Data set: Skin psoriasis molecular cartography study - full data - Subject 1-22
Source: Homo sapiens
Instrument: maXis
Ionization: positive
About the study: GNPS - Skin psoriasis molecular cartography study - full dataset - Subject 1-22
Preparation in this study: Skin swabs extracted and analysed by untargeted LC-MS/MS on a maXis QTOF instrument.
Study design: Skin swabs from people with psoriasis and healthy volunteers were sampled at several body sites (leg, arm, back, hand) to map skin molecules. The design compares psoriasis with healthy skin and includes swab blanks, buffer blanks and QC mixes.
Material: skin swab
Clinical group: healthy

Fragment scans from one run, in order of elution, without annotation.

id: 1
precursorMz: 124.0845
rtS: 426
MZ	height
107.0660	0.07
124.0869	1.00

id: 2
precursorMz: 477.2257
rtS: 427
MZ	height
104.0489	0.03
104.0804	0.05
112.0899	0.04
177.1108	0.06
233.1783	0.02
251.0446	0.14
279.0630	0.12
280.0645	0.07
283.0402	0.02
284.1825	0.03
285.2415	0.04
307.1142	0.05
311.2603	0.03
333.2014	0.04
353.2621	0.02
363.1703	0.06
364.1935	0.03
383.3158	0.05
390.1748	0.02
399.3010	0.03
400.2959	0.03
401.1169	0.05
419.2465	0.05
420.2386	0.08
421.2273	0.03
463.2683	0.04
475.2996	0.12
477.2273	1.00

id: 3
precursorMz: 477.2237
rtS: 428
MZ	height
111.1252	0.03
113.1334	0.02
117.0871	0.02
175.1351	0.02
201.1692	0.02
215.1314	0.02
234.1742	0.02
241.0400	0.02
251.0472	0.09
252.0468	0.04
253.0596	0.03
279.0613	0.30
280.0612	0.02
297.2398	0.02
307.1034	0.07
349.2604	0.02
353.2731	0.03
357.1932	0.02
363.1616	0.05
364.1635	0.02
366.1906	0.02
389.1723	0.08
390.1669	0.02
419.2347	0.09
420.2275	0.02
421.2317	0.02
475.2999	0.08
477.2225	1.00

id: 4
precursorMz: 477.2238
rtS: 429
MZ	height
93.0689	0.07
133.0711	0.08
133.0883	0.07
148.0489	0.04
153.0915	0.09
171.0036	0.04
205.0785	0.05
229.2182	0.05
235.1480	0.04
251.0439	0.31
252.0527	0.08
279.0628	0.32
283.1731	0.11
307.1081	0.12
308.1233	0.14
338.2800	0.05
347.1789	0.06
363.1742	0.08
364.1791	0.03
371.2881	0.04
389.1671	0.03
390.1727	0.05
392.3611	0.05
419.2299	0.22
431.3482	0.04
439.2078	0.05
475.2984	0.10
477.2265	1.00

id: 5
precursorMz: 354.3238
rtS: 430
MZ	height
97.1014	0.07
100.0631	0.11
113.0738	0.18
117.0682	0.12
147.0804	0.13
149.0943	0.13
171.0958	0.15
209.0859	0.08
213.1637	0.17
293.1663	0.09
303.2605	0.08
311.2680	0.13
313.2913	0.21
314.2964	0.25
331.2559	0.10
331.3017	1.00
332.3106	0.24
333.3003	0.04
338.3463	0.16
349.3090	0.10

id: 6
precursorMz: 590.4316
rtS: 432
MZ	height
101.0576	0.03
103.0733	0.03
118.0954	0.03
137.1269	0.06
140.0654	0.04
149.1023	0.03
157.0978	0.05
159.1175	0.03
175.1412	0.04
279.1118	0.05
279.1921	0.03
283.2614	0.12
306.1414	0.03
311.1930	0.04
393.3575	0.03
411.3192	0.04
411.3612	0.93
412.3698	0.12
429.3702	0.06
530.2776	0.03
587.5474	0.06
590.4312	1.00

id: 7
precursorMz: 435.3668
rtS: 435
MZ	height
89.0578	0.17
133.0835	0.47
135.0859	0.14
138.9886	0.07
151.0968	0.13
157.0867	0.15
164.9822	0.11
177.1165	0.10
184.9550	0.08
193.1975	0.07
201.1633	0.13
213.1575	0.04
239.1487	0.54
239.1782	0.17
240.1609	0.17
247.0564	0.25
285.2858	0.11
293.2129	0.09
322.0933	0.13
324.2849	0.06
433.2950	0.06
433.3278	0.18
435.3725	1.00

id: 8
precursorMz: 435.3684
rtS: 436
MZ	height
103.0573	0.05
111.1190	0.25
133.0880	0.18
177.1146	0.20
205.1616	0.12
209.1085	0.20
239.1422	0.29
269.2412	0.14
285.2792	0.15
371.3562	0.11
399.3392	0.12
419.1150	0.09
435.3628	1.00

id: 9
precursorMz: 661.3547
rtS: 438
MZ	height
94.0680	0.02
95.0803	0.02
133.0875	0.04
159.0774	0.03
171.1770	0.02
195.0591	0.02
203.1751	0.02
213.1495	0.03
265.1027	0.02
273.2414	0.02
283.1268	0.02
311.2937	0.02
326.1391	0.02
335.1861	0.04
338.1983	0.02
350.2003	0.02
353.1653	0.02
393.3152	0.03
433.3285	0.02
440.2866	0.02
453.3718	0.02
541.4088	0.12
542.4106	0.09
543.3981	0.02
547.3365	0.02
581.4523	0.02
645.4819	0.02
661.3569	1.00

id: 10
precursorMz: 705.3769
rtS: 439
MZ	height
175.1098	0.02
214.1717	0.02
216.1137	0.02
227.1272	0.02
243.1215	0.04
264.1447	0.02
265.0995	0.02
305.2436	0.01
329.2214	0.02
341.1002	0.02
351.2635	0.02
354.2728	0.04
380.2419	0.02
383.2152	0.02
384.2331	0.02
481.2188	0.02
499.1684	0.01
518.3581	0.02
585.4331	0.13
586.4368	0.04
601.4398	0.03
604.4447	0.02
605.4422	0.03
625.4798	0.03
648.4321	0.02
703.3565	0.03
703.4670	0.05
705.3833	1.00

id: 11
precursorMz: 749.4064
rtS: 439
MZ	height
197.1548	0.04
199.0584	0.02
209.1482	0.02
211.0908	0.03
230.1046	0.02
245.1296	0.03
271.2444	0.03
274.1424	0.03
287.1447	0.04
293.1384	0.03
309.2106	0.02
313.1882	0.02
321.0304	0.03
333.1572	0.02
369.2873	0.02
383.2084	0.04
428.8598	0.02
473.3912	0.02
629.4484	0.10
630.4550	0.03
647.4661	0.05
648.4569	0.04
649.4547	0.05
669.4553	0.03
669.5295	0.06
731.4335	0.03
747.4691	0.06
749.4014	1.00

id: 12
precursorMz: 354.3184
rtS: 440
MZ	height
77.0045	0.07
97.0480	0.05
97.0998	0.03
99.0574	0.04
111.1125	0.03
117.0685	0.07
127.0922	0.03
131.0870	0.04
132.0937	0.04
147.0813	0.03
165.0930	0.05
175.1515	0.03
211.1638	0.04
238.1780	0.03
240.2267	0.04
276.2375	0.03
295.2742	0.03
313.2942	0.12
314.2979	0.09
329.2892	0.02
331.3022	0.79
332.3042	0.21
333.2956	0.03
337.1962	0.03
348.1917	0.03
349.3070	0.05
350.3126	0.03
354.3170	1.00

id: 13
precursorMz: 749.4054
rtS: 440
MZ	height
118.0823	0.02
173.0979	0.02
249.2218	0.02
251.1318	0.02
273.0217	0.02
277.2172	0.01
283.1082	0.02
283.1404	0.01
319.2258	0.01
328.2042	0.02
361.2596	0.01
371.2224	0.03
375.1961	0.01
397.2504	0.01
406.2959	0.03
500.2019	0.02
585.4063	0.01
629.4586	0.06
630.4629	0.02
648.4688	0.03
649.4750	0.03
669.5187	0.06
670.5170	0.02
671.5305	0.03
746.4408	0.02
747.4543	0.02
747.4946	0.02
749.4068	1.00

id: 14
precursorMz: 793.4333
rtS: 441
MZ	height
127.0795	0.03
133.0865	0.03
169.0419	0.03
177.0847	0.03
201.0354	0.03
281.1033	0.02
309.2844	0.03
335.2303	0.03
339.2499	0.03
350.1554	0.03
355.1745	0.03
361.0477	0.03
413.2597	0.03
467.3292	0.03
577.0923	0.03
611.4545	0.04
673.4823	0.12
674.4910	0.03
692.4984	0.04
693.4926	0.04
713.4869	0.03
713.5468	0.06
714.5386	0.04
777.5037	0.03
789.4661	0.03
789.5593	0.03
791.5524	0.03
793.4340	1.00

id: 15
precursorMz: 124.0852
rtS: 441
MZ	height
107.0609	0.06
124.0863	1.00

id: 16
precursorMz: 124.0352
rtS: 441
MZ	height
123.0906	0.10
124.0375	0.11
124.0858	1.00
124.1496	0.02

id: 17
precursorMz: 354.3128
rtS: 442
MZ	height
93.0336	0.06
95.0138	0.05
99.0608	0.12
115.0750	0.07
117.0710	0.09
121.0673	0.06
125.1304	0.05
129.0729	0.06
145.0999	0.05
147.0836	0.04
150.0976	0.06
161.1045	0.09
165.1584	0.04
169.0319	0.05
211.0410	0.06
221.2222	0.05
245.2295	0.05
251.2024	0.05
290.2542	0.04
301.2436	0.05
313.2914	0.24
314.2814	0.05
314.3005	0.05
331.3010	1.00
332.3044	0.20
333.3175	0.11
349.3040	0.06
351.3120	0.04

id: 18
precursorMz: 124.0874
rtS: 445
MZ	height
124.0388	0.19
124.0865	1.00

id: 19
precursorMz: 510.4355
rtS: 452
MZ	height
85.0985	0.07
90.0634	0.07
91.0661	0.05
133.0826	0.14
145.0774	0.04
177.1156	0.14
178.1148	0.08
197.0793	0.07
199.1389	0.06
211.1357	0.06
254.2475	0.07
258.2485	0.04
283.1714	0.18
285.1750	0.04
403.2353	0.05
412.2827	0.04
450.3920	0.04
453.3315	0.08
469.3695	0.04
490.5122	0.03
491.8354	0.05
493.4079	1.00
494.4096	0.22
507.4257	0.03
510.4416	0.73

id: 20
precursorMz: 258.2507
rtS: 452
MZ	height
97.0986	0.24
103.0760	0.04
117.0896	0.22
127.1109	0.16
129.0938	0.10
131.1035	0.12
139.1058	0.05
153.1292	0.11
157.1286	0.12
176.1150	0.18
241.1101	0.12
256.2639	0.19
258.2474	1.00

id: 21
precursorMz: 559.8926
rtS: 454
MZ	height
89.0569	0.68
111.1177	0.20
133.0844	1.00
175.0969	0.16
177.1104	0.59
178.1147	0.20
179.1247	0.23
188.0996	0.21
221.1361	0.39
232.1356	0.15
265.1676	0.16
313.3105	0.26
333.1808	0.29
334.1913	0.22
357.3408	0.20
377.2173	0.34
378.2134	0.15
419.2249	0.18
421.2355	0.33
439.2503	0.31
525.3003	0.16
548.8942	0.32
549.4014	0.25
551.3800	0.34
551.8738	0.26
552.3761	0.32
557.9176	0.16
559.8889	0.57

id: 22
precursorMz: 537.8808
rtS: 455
MZ	height
89.0591	0.31
131.0689	0.14
133.0869	1.00
134.0916	0.21
135.1041	0.16
177.1109	0.72
210.1155	0.15
221.1378	0.29
232.1279	0.18
271.1367	0.16
283.1631	0.21
313.3031	0.27
322.2368	0.21
327.1960	0.13
333.1878	0.24
358.3430	0.26
377.2048	0.23
417.2427	0.26
485.3329	0.13
525.2808	0.30
526.2836	0.15
529.3622	0.45
529.8730	0.19
530.3636	0.15
535.3530	0.13
535.4014	0.20
535.8973	0.24
537.8734	0.74

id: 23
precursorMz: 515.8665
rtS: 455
MZ	height
85.1012	0.18
89.0581	0.65
90.0631	0.12
117.0907	0.24
133.0853	0.59
141.1608	0.12
177.1116	1.00
199.0910	0.14
221.1406	0.15
232.1236	0.16
245.1348	0.11
261.1263	0.17
289.1651	0.12
309.1849	0.14
313.3037	0.21
333.1871	0.16
377.2158	0.21
395.7283	0.11
396.2220	0.10
459.2911	0.12
479.2560	0.10
481.2615	0.14
499.3674	0.12
504.8746	0.14
505.8719	0.16
507.3443	0.32
507.8546	0.20
515.8692	0.43

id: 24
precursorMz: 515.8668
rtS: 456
MZ	height
89.0597	0.87
91.0769	0.32
97.0983	0.64
111.1134	0.66
116.0723	0.37
131.0722	0.34
133.0885	0.82
136.1021	0.33
177.1119	1.00
188.1068	0.40
221.1342	0.46
245.1325	0.30
254.1439	0.40
269.2786	0.37
298.1619	0.30
313.2756	0.36
313.3192	0.56
333.2036	0.30
375.2072	0.31
377.2174	0.50
395.2324	0.50
421.2261	0.31
427.3016	0.52
465.2590	0.44
481.2458	0.30
505.8300	0.33
507.8558	0.35
508.3736	0.31

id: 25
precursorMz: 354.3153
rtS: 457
MZ	height
97.0676	0.06
99.0608	0.12
100.0696	0.06
101.0406	0.05
115.0560	0.07
117.0752	0.08
121.0683	0.05
127.0930	0.03
131.0829	0.04
147.0873	0.04
148.0856	0.04
149.0934	0.03
165.1610	0.04
167.1823	0.02
247.2129	0.07
313.2941	0.11
314.2922	0.02
315.2845	0.04
331.3038	0.70
332.3063	0.12
333.3109	0.04
336.3069	0.03
349.3209	0.03
350.3189	0.04
354.3178	1.00

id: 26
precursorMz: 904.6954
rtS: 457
MZ	height
98.1009	0.07
101.0964	0.07
115.0711	0.05
115.1111	0.32
117.0916	0.12
118.0944	0.16
133.0861	0.05
141.1742	0.08
161.1015	0.08
161.1235	0.06
173.1528	0.25
176.1323	0.05
188.1482	0.06
203.1234	0.06
235.1889	0.07
265.1637	0.07
280.0889	0.08
289.2365	0.07
317.1565	0.06
389.2492	0.05
408.3193	0.06
442.2144	0.05
456.2965	0.06
493.3434	0.06
635.3477	0.07
733.4620	0.06
902.5710	0.07
904.6830	1.00

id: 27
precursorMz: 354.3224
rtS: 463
MZ	height
77.0007	0.04
85.0456	0.08
95.0183	0.05
97.0504	0.05
99.0612	0.11
101.0416	0.10
111.1143	0.06
113.0721	0.05
131.0914	0.07
132.0904	0.04
200.1568	0.07
206.1593	0.05
219.1803	0.04
230.1354	0.07
231.2034	0.05
235.2304	0.06
253.2843	0.05
268.1208	0.05
271.1642	0.04
289.2592	0.07
293.2700	0.04
313.2935	0.11
315.2965	0.04
331.3032	1.00
332.2996	0.15
333.3016	0.09
350.3062	0.06
352.3214	0.04

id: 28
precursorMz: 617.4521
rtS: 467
MZ	height
88.0499	0.04
89.0628	0.06
111.0825	0.05
163.1436	0.03
177.1073	0.09
187.1454	0.03
201.1524	0.04
223.1292	0.04
228.2361	0.04
252.1897	0.03
255.1790	0.04
266.1715	0.04
291.2018	0.05
312.2934	0.05
314.2496	0.03
319.2028	0.07
345.2133	0.05
349.9589	0.03
355.1146	0.03
427.3182	0.03
441.3290	0.04
456.3534	0.04
519.3651	0.04
595.0302	0.03
597.4736	0.03
599.4169	0.03
613.4973	0.04
617.4595	1.00

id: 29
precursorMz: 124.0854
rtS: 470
MZ	height
107.0580	0.03
124.0864	1.00

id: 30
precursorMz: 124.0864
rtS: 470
MZ	height
107.0634	0.05
124.0857	1.00

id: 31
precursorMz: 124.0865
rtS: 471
MZ	height
123.0988	0.02
124.0377	0.11
124.0867	1.00

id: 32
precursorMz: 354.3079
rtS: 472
MZ	height
95.0157	0.07
99.0596	0.03
103.0560	0.03
111.1111	0.03
113.0785	0.03
117.0731	0.05
148.0805	0.03
169.0338	0.03
215.1886	0.04
296.2861	0.06
313.2924	0.21
331.3040	1.00
332.3053	0.29
333.3048	0.04
352.7169	0.04

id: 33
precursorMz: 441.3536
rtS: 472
MZ	height
155.1064	0.04
177.1786	0.05
220.9953	0.03
221.1944	0.03
227.1754	0.04
338.3100	0.04
406.9516	0.04
435.1459	0.02
439.3249	0.04
439.4297	0.04
441.3565	1.00

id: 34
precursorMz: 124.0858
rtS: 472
MZ	height
123.0914	0.07
124.0360	0.17
124.0857	1.00

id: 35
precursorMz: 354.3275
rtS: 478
MZ	height
97.0437	0.04
101.0421	0.04
113.0830	0.08
117.0719	0.04
118.0774	0.08
131.0884	0.12
136.0879	0.03
147.0853	0.07
166.0923	0.05
187.1453	0.07
245.2292	0.06
272.8887	0.04
293.1618	0.08
301.2574	0.05
313.2907	0.21
313.6589	0.04
314.2934	0.04
331.3024	1.00
332.3064	0.28
333.3110	0.09
349.3093	0.08

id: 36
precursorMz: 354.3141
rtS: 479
MZ	height
93.0374	0.11
97.0414	0.10
99.0609	0.24
100.0676	0.07
103.0575	0.16
111.0617	0.09
112.0662	0.04
113.0793	0.08
117.0732	0.22
147.0873	0.09
167.1358	0.08
168.1748	0.09
169.1370	0.05
233.1964	0.05
295.1957	0.04
295.2755	0.07
296.1514	0.08
303.2606	0.06
303.2908	0.14
313.2926	0.20
314.2963	0.09
329.2784	0.05
331.3040	1.00
332.3088	0.29
333.3053	0.12
337.2366	0.09
349.3003	0.13
351.2157	0.05

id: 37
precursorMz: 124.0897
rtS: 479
MZ	height
123.0907	0.13
124.0399	0.15
124.0870	1.00
124.1486	0.02

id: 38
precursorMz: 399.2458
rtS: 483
MZ	height
125.0966	0.10
127.0724	0.02
159.1135	0.05
161.1203	0.05
175.1476	0.06
185.1364	0.09
188.1484	0.09
189.0183	0.07
204.1038	0.09
205.1977	0.07
217.1124	0.08
254.0887	0.08
275.2344	0.06
296.2856	0.10
297.2949	0.07
313.2725	0.07
329.1650	0.07
365.3314	0.07
383.3470	0.11
397.2286	0.04
399.2459	1.00

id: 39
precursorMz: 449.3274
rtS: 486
MZ	height
99.0468	0.11
139.0684	0.11
205.2004	0.08
212.1386	0.08
236.0529	0.04
239.0758	0.11
260.1601	0.07
261.1489	0.06
294.8389	0.03
300.2737	0.02
399.2707	0.07
411.3271	0.04
413.3745	0.07
415.3717	0.05
432.4064	0.07
447.3723	0.06
449.3232	1.00

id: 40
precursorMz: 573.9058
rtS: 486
MZ	height
131.1009	0.30
133.0862	1.00
135.0986	0.20
139.1431	0.23
168.0340	0.24
175.1013	0.26
177.1115	0.63
188.1092	0.22
243.1523	0.22
254.1331	0.21
254.2898	0.27
281.1685	0.20
333.2002	0.44
341.3405	0.43
386.3758	0.31
436.7803	0.21
469.3550	0.24
479.2487	0.19
525.2775	0.41
565.3958	0.31
565.8954	0.44
569.3167	0.67
571.9214	0.34
573.9058	0.25

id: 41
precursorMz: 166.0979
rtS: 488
MZ	height
124.0870	0.29
125.0706	0.10
148.0900	0.09
151.0111	0.10
166.0958	1.00

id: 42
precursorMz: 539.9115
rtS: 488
MZ	height
81.0287	0.11
101.0984	0.15
111.1188	0.08
115.0794	0.08
115.1119	0.46
117.0890	0.35
117.1188	0.08
118.0766	0.10
125.1365	0.08
157.1207	0.08
173.1528	1.00
175.1313	0.23
214.1566	0.10
231.1934	0.45
232.2015	0.16
233.1732	0.27
249.2022	0.16
250.2010	0.10
282.2715	0.12
289.2353	0.12
290.2422	0.07
291.2075	0.09
348.2802	0.10
371.2428	0.09
482.3541	0.13
485.3175	0.07
487.3114	0.08
520.4594	0.09

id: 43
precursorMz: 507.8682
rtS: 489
MZ	height
89.0619	0.53
97.1004	0.33
103.0777	0.21
105.0676	0.21
133.0842	1.00
175.0912	0.29
177.1104	1.00
179.1129	0.24
193.1189	0.21
195.1253	0.21
197.2276	0.24
221.1426	0.28
253.2968	0.21
266.1714	0.25
287.1525	0.21
297.3145	0.25
308.0858	0.25
331.1680	0.32
333.1965	0.20
373.7083	0.29
375.2039	0.25
377.2164	0.32
437.2404	0.49
459.2856	0.25
482.3036	0.23
499.3444	0.24

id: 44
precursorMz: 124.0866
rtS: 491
MZ	height
123.0878	0.02
123.9626	0.01
124.0367	0.13
124.0863	1.00

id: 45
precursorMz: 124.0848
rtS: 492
MZ	height
123.0859	0.04
124.0358	0.02
124.0864	1.00

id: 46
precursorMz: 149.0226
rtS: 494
MZ	height
149.0204	1.00
149.0889	0.18
149.3176	0.05

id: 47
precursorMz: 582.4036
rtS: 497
MZ	height
115.1108	0.29
116.1184	0.04
117.0938	0.08
173.1502	0.48
174.1583	0.06
191.1078	0.06
214.1542	0.05
231.1919	0.04
233.1715	0.05
243.1752	0.12
272.1935	0.04
281.1385	0.03
301.2236	0.05
311.2191	0.07
312.2123	0.04
371.2419	0.05
429.2801	0.06
445.3053	0.06
447.2866	0.05
485.3439	0.05
501.2290	0.04
545.3688	0.04
563.3769	0.06
572.4274	0.04
579.9291	0.14
580.4294	0.11
582.4025	1.00

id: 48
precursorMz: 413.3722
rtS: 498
MZ	height
96.0908	0.11
97.0977	0.13
111.1186	0.14
131.0889	0.09
133.1049	0.14
147.1222	0.12
148.1171	0.15
159.1151	0.63
161.1359	0.10
163.1099	0.11
163.1496	0.16
177.1277	0.30
177.1686	0.15
201.1714	0.10
207.2203	0.12
213.1588	0.14
214.1650	0.10
241.1933	0.11
247.2455	0.13
286.1884	0.11
317.1369	0.11
339.3399	0.10
348.3068	0.10
393.3369	0.12
395.3701	0.65
411.3367	0.10
411.3801	0.14
413.3720	1.00

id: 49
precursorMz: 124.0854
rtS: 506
MZ	height
123.0894	0.03
124.0357	0.12
124.0866	1.00
124.2966	0.01

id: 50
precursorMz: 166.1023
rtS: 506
MZ	height
82.0245	0.23
124.0853	1.00
125.0620	0.30
125.0820	0.23
125.1117	0.19
149.0864	0.23
151.0108	0.19

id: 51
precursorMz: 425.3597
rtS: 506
MZ	height
97.0634	0.07
206.0365	0.07
225.0893	0.04
243.0342	0.06
267.2753	0.07
309.1559	0.07
324.3259	0.15
365.3136	0.05
407.3553	0.08
409.2350	0.04
420.8093	0.02
425.3552	1.00
